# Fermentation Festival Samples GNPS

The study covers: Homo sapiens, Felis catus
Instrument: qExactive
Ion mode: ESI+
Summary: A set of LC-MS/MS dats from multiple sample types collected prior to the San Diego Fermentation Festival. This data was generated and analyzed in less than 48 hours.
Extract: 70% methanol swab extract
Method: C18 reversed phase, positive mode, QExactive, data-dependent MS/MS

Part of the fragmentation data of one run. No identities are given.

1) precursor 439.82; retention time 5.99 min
**+++, above 40% of base peak** 133.086
**++, 10-40%** 177.112 134.089 102.068
**+, below 10%** 239.148 124.081 117.091 240.152 178.115 151.096 195.123

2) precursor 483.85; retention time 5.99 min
**+++, above 40% of base peak** 133.086
**++, 10-40%** 134.089 177.112
**+, below 10%** 178.115 102.068 117.091 283.175 284.179 111.117 113.133

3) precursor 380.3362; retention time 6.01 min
**+++, above 40% of base peak** 133.086
**++, 10-40%** 195.122 151.096 177.112 107.071
**+, below 10%** 363.309 111.117

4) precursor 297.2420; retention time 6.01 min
**+++, above 40% of base peak** 121.101 135.117 233.226 107.086 149.132
**++, 10-40%** 109.101 183.138 167.143 297.239 243.210 123.117 137.132 261.221 279.232 151.148 163.148
**+, below 10%** 177.163 135.081

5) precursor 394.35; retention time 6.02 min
**+++, above 40% of base peak** 133.086 195.123
**++, 10-40%** 151.096 177.112 107.071
**+, below 10%** 377.326 111.117 113.133 127.148

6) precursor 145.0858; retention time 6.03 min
**+++, above 40% of base peak** 121.966 122.019
**++, 10-40%** 103.956

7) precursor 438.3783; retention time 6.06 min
**+++, above 40% of base peak** 133.086
**++, 10-40%** 239.149 177.112
**+, below 10%** 151.096 195.122 111.117

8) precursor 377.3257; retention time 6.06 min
**+++, above 40% of base peak** 133.086
**++, 10-40%** 195.122 151.096 177.112 107.071

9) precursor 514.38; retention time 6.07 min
**+++, above 40% of base peak** 133.086
**++, 10-40%** 102.068 177.112 124.081
**+, below 10%** 117.091 131.070 295.227 146.093 277.217 447.345

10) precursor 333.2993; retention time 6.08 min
**+++, above 40% of base peak** 151.096 133.086
**++, 10-40%** 107.070

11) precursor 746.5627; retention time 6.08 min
**+++, above 40% of base peak** 133.086
**++, 10-40%** 177.112 117.091
**+, below 10%** 131.070

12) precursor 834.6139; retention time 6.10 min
**+++, above 40% of base peak** 133.086
**++, 10-40%** 117.091 177.112
**+, below 10%** 131.070 111.117

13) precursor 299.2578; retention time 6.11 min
**+++, above 40% of base peak** 109.101 245.226 133.101 147.117 111.117 161.132 123.117 175.148 121.101 119.086 149.132 135.117 263.236 107.086 155.143
**++, 10-40%** 163.148 137.132 189.164

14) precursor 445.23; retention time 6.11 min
**+++, above 40% of base peak** 445.232 315.096 389.169 259.034
**++, 10-40%** 179.068 333.107 343.164 371.159 287.101
**+, below 10%** 177.028 345.180 277.044 233.091 231.039 289.117

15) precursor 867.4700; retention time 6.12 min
**+++, above 40% of base peak** 445.232
**++, 10-40%** 389.169 315.096
**+, below 10%** 259.034 371.159 343.164 333.107 179.068

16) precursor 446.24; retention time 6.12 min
**+++, above 40% of base peak** 446.236 390.173
**++, 10-40%** 316.100 259.034 315.096 179.068 260.037 344.167 334.110 180.071 389.169 372.162
**+, below 10%** 333.107 177.029 288.105 343.164 287.101 346.182

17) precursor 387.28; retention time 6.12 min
**+++, above 40% of base peak** 133.086
**++, 10-40%** 102.068 177.112 124.081
**+, below 10%** 131.070

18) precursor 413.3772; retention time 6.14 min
**+++, above 40% of base peak** 395.367 159.117
**++, 10-40%** 173.132 213.164 161.132 413.377 255.210 147.117 133.101 105.070 109.101 145.101 201.164 187.148 135.117 241.195 107.086 149.132

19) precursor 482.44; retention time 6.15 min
**+++, above 40% of base peak** 133.086
**++, 10-40%** 177.112 283.175
**+, below 10%** 195.123 239.149

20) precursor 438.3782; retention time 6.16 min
**+++, above 40% of base peak** 133.086
**++, 10-40%** 239.149 177.112
**+, below 10%** 195.123 151.097

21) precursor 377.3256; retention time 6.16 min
**+++, above 40% of base peak** 133.086
**++, 10-40%** 195.122 151.096 177.112 107.070

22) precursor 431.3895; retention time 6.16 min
**+++, above 40% of base peak** 413.377 395.367 159.117
**++, 10-40%** 213.164 173.132 161.132 133.101 147.117 255.210 187.148 145.101 201.164 105.070 109.101 135.117 241.195 133.086 121.101

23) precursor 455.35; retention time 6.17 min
**+++, above 40% of base peak** 207.174 229.158 437.341
**++, 10-40%** 233.153 455.352 189.164 247.169
**+, below 10%** 215.143 231.174 133.086 419.330 163.148 135.117 243.174 133.101 119.086 175.112

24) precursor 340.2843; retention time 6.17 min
**+++, above 40% of base peak** 298.274
**++, 10-40%** 280.263 340.284
**+, below 10%** 263.236 142.159 245.226 322.275 109.101 154.123 133.101 147.117 111.117 161.132

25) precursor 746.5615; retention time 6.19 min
**+++, above 40% of base peak** 133.086
**++, 10-40%** 177.112 117.091
**+, below 10%** 131.070 447.345 111.117 175.096

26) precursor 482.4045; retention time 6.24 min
**+++, above 40% of base peak** 133.086
**++, 10-40%** 177.112 283.175
**+, below 10%** 195.123

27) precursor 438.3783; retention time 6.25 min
**+++, above 40% of base peak** 133.086
**++, 10-40%** 239.149 177.112 151.096
**+, below 10%** 195.122

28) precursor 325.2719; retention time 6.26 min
**+++, above 40% of base peak** 325.271 109.101 123.117
**++, 10-40%** 307.263 121.101 135.117 137.132 147.116 289.252 133.101 107.086
**+, below 10%** 127.112 149.132 119.086 163.148 155.143 173.132 181.158

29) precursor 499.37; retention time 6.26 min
**+++, above 40% of base peak** 133.086 499.366
**++, 10-40%** 177.112 102.068 124.081
**+, below 10%** 131.070 113.060 119.086 447.346 117.091 146.094 121.102 152.071

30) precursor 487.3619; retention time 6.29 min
**+++, above 40% of base peak** 487.360 469.331
**++, 10-40%** 423.325
**+, below 10%** 381.317 137.132

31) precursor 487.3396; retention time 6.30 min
**+++, above 40% of base peak** 469.331
**++, 10-40%** 423.325
**+, below 10%** 381.317 137.132

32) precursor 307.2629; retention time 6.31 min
**+++, above 40% of base peak** 109.101 121.101 135.117 123.117 307.262
**++, 10-40%** 107.086 153.127 149.132 107.070 137.132 289.252 159.117 133.101 173.133 163.148 147.117 181.159 151.148

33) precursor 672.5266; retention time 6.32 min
**+++, above 40% of base peak** 133.086
**++, 10-40%** 177.112 117.091
**+, below 10%** 311.257 131.070 111.117 447.349

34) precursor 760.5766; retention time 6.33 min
**+++, above 40% of base peak** 133.086
**++, 10-40%** 184.073 177.112 117.091
**+, below 10%** 131.070 447.345 175.096

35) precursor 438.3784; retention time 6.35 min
**+++, above 40% of base peak** 133.086
**++, 10-40%** 239.148 177.112
**+, below 10%** 195.122 151.096

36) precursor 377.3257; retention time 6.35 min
**+++, above 40% of base peak** 133.086
**++, 10-40%** 195.122 151.096 107.071 177.112

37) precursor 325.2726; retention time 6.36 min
**+++, above 40% of base peak** 325.271
**++, 10-40%** 167.143 109.101 121.101 307.263 107.086 149.132 123.117 279.268 135.117 245.226 211.169 133.101
**+, below 10%** 289.253 119.086 137.132 271.241 149.096

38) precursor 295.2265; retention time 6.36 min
**+++, above 40% of base peak** 179.143 295.227 277.216
**++, 10-40%** 127.112 109.101 165.127 147.116 133.101 107.086 151.112 121.101 105.070 119.086 249.221 135.117 161.132
**+, below 10%** 259.205 111.081

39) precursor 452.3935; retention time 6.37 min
**+++, above 40% of base peak** 133.086
**++, 10-40%** 239.148 177.112
**+, below 10%** 195.122 151.096 103.039 131.070 111.117 103.076

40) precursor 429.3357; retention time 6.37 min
**+++, above 40% of base peak** 135.117 109.101 121.101 137.060 107.086 123.117 163.148 149.132
**++, 10-40%** 275.273 177.164 133.101 411.319 153.054 111.117 159.117 109.065 257.154 147.117

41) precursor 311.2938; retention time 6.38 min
**+++, above 40% of base peak** 107.086 135.117 121.101 109.101 149.132 163.148 125.096 111.117
**++, 10-40%** 275.273 139.111 177.163 123.117 153.128 111.081 167.143 191.179 205.195 209.117

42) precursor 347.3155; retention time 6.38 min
**+++, above 40% of base peak** 151.096 133.086
**++, 10-40%** 107.070
**+, below 10%** 111.117 123.117 109.101 174.128 149.132 189.166 121.101 103.040 223.281 249.762

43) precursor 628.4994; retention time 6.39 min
**+++, above 40% of base peak** 133.086
**++, 10-40%** 177.112 117.091
**+, below 10%** 103.076 131.070

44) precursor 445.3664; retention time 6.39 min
**+++, above 40% of base peak** 191.106 409.346 427.358 287.200 109.101 175.112 445.370
**++, 10-40%** 173.096 107.086 359.029 269.190 391.335 273.185 145.101 123.117 121.101 147.117 133.101

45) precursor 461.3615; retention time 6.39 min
**+++, above 40% of base peak** 153.091
**++, 10-40%** 415.357 443.352
**+, below 10%** 109.065 275.273 179.106 135.117 109.101 107.086 163.148 121.101 113.060 123.117 125.096 111.081

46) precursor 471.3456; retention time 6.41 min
**+++, above 40% of base peak** 453.336
**++, 10-40%** 425.341 383.330
**+, below 10%** 435.325 229.158

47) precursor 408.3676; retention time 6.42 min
**+++, above 40% of base peak** 133.086 195.122
**++, 10-40%** 177.112 151.096 107.070
**+, below 10%** 391.342 111.117 127.148

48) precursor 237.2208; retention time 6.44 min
**+++, above 40% of base peak** 219.210 237.221 107.086 135.117 121.101 149.132 109.101
**++, 10-40%** 123.117 163.148 137.132 111.117 177.164 111.081
**+, below 10%** 125.096 139.111 151.148 111.044 153.091

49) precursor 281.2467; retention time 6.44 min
**+++, above 40% of base peak** 253.252
**++, 10-40%** 109.101 123.117
**+, below 10%** 111.117 133.101 119.086 147.117 161.132 107.086 137.132 121.101 245.228 135.116 175.148 263.236 151.112

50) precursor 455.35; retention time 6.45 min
**+++, above 40% of base peak** 245.226
**++, 10-40%** 325.288 269.226 123.117
**+, below 10%** 135.117 121.101 437.341 243.211 455.356 137.132 109.101 111.081 231.210 133.086 409.348 107.086 229.195 299.200

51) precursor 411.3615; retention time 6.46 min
**+++, above 40% of base peak** 411.361 393.351
**++, 10-40%** 157.101 159.117 253.195 211.148 109.101
**+, below 10%** 199.148 225.163 145.101 135.117 175.111 123.117 133.101 147.116 197.132 107.086 239.179

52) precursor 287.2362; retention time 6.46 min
**+++, above 40% of base peak** 287.236 163.112
**++, 10-40%** 231.174
**+, below 10%** 109.101 123.117 135.117 137.096 269.225 107.086 213.163 109.065 175.111 245.189 149.096 269.153 199.148 133.101 111.117

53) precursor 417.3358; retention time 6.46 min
**+++, above 40% of base peak** 399.324 135.117 381.313 163.148 191.107 261.256 109.101 107.086 121.101 353.320 147.117 149.133 159.117 145.101
**++, 10-40%** 177.164 123.117 133.101 111.117

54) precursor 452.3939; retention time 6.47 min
**+++, above 40% of base peak** 133.086
**++, 10-40%** 239.148 177.112 103.076
**+, below 10%** 151.097 195.122 147.101 417.336 261.257 399.326

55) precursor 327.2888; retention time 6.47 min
**+++, above 40% of base peak** 109.101 111.117 123.117
**++, 10-40%** 121.101 135.117 291.268 137.132 107.086 147.116 273.257 119.085 133.101 161.133 149.132 175.148 263.273 151.148 113.096

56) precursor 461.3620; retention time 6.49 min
**+++, above 40% of base peak** 153.091 379.336 109.101
**++, 10-40%** 239.179 425.342 135.117 145.101 199.148 285.183 185.132 443.359 109.065 123.117 107.086 397.351 111.117 213.163 133.101

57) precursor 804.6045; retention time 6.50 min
**+++, above 40% of base peak** 133.086
**++, 10-40%** 117.091 177.112
**+, below 10%** 184.073 131.071 447.346 111.117 617.240

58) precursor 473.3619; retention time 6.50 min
**+++, above 40% of base peak** 437.341
**++, 10-40%** 455.352 419.330
**+, below 10%** 413.335 135.080 299.200 409.346 109.102 111.081 121.101 391.337 327.267

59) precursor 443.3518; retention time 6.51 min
**+++, above 40% of base peak** 443.346 239.179 379.335 199.148 185.132 145.101
**++, 10-40%** 197.132 183.117 213.163 425.343 225.163 159.117 285.185 157.101 211.148 407.331 161.132 171.117

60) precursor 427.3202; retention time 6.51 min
**+++, above 40% of base peak** 427.319 381.315
**++, 10-40%** 273.221
**+, below 10%** 243.174 340.276 135.117 409.302 109.101

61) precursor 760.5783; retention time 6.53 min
**+++, above 40% of base peak** 184.073 133.086
**++, 10-40%** 177.112
**+, below 10%** 117.091 131.070

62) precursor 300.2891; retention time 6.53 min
**+++, above 40% of base peak** 111.117 121.101 135.117 100.076 282.279 114.092 109.101 111.081 149.132 300.290
**++, 10-40%** 107.086 125.096 247.241 128.107 125.132 163.148 240.268 123.117

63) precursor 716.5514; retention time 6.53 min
**+++, above 40% of base peak** 133.086
**++, 10-40%** 177.112 117.091 184.073
**+, below 10%** 527.341 111.117 131.070 447.347 189.112

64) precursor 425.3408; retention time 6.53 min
**+++, above 40% of base peak** 379.336 239.179 199.148 185.132 145.101 285.185 109.101 135.117 157.101 225.163 197.132 183.117 213.163 407.334 211.147
**++, 10-40%** 133.101 161.132 147.117

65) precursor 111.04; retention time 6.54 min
**+++, above 40% of base peak** 111.081 111.092
**++, 10-40%** 111.044
**+, below 10%** 111.056

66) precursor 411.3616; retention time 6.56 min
**+++, above 40% of base peak** 411.361
**++, 10-40%** 393.351 159.117 157.101
**+, below 10%** 253.195 161.132 177.127 109.101 211.148 147.117 133.101 145.101 135.117 175.112 123.117 171.117 107.086 173.132

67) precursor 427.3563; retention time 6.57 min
**+++, above 40% of base peak** 381.314 340.276
**++, 10-40%** 409.308 339.268 409.348 109.101
**+, below 10%** 175.112 243.174 185.132 191.107 107.086 161.096 391.338 325.253 159.117 145.101 121.101 135.116

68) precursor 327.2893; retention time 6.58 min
**+++, above 40% of base peak** 155.143 109.102 121.101 123.117 111.117 137.133 147.116 119.086
**++, 10-40%** 133.101 107.086 273.258 135.117 161.132 281.285 266.256 165.127 189.163 149.133

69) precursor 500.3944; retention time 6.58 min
**+++, above 40% of base peak** 121.065 165.091 133.086
**++, 10-40%** 315.180 209.117 289.252 333.279 147.080 177.112 144.065
**+, below 10%** 500.388 162.076 154.086 109.101 127.039 149.096

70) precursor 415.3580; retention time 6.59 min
**+++, above 40% of base peak** 397.346 379.336 415.360
**++, 10-40%** 109.101 159.117 135.117 121.101 175.111 149.132 147.117 107.086 161.133 253.194 133.101 173.133 119.086 123.117 163.148

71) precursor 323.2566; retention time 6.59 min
**+++, above 40% of base peak** 151.112 277.216 107.086
**++, 10-40%** 147.116 109.101 323.255 133.101 121.101 161.132 125.096 135.117 179.143 119.086 231.211 149.132 123.117 163.148 105.070

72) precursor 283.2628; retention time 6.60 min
**+++, above 40% of base peak** 135.117 121.101 219.211 149.132 109.101 107.086
**++, 10-40%** 163.148 123.117 237.221 111.117 111.081 139.112 137.133 125.096 177.164 125.133 153.128
**+, below 10%** 247.240

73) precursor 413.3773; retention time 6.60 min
**+++, above 40% of base peak** 395.367 159.117 133.101
**++, 10-40%** 161.132 145.101 147.117 105.070 109.101 213.163 173.132 149.132 201.164 199.148 187.148 135.117 255.210 121.101 107.086

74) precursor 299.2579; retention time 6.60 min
**+++, above 40% of base peak** 109.101 133.101 123.117 147.117 161.132 119.086 245.226 111.117 107.086 121.101 137.096 175.148
**++, 10-40%** 135.117 105.070 123.081 151.111 163.148 149.132
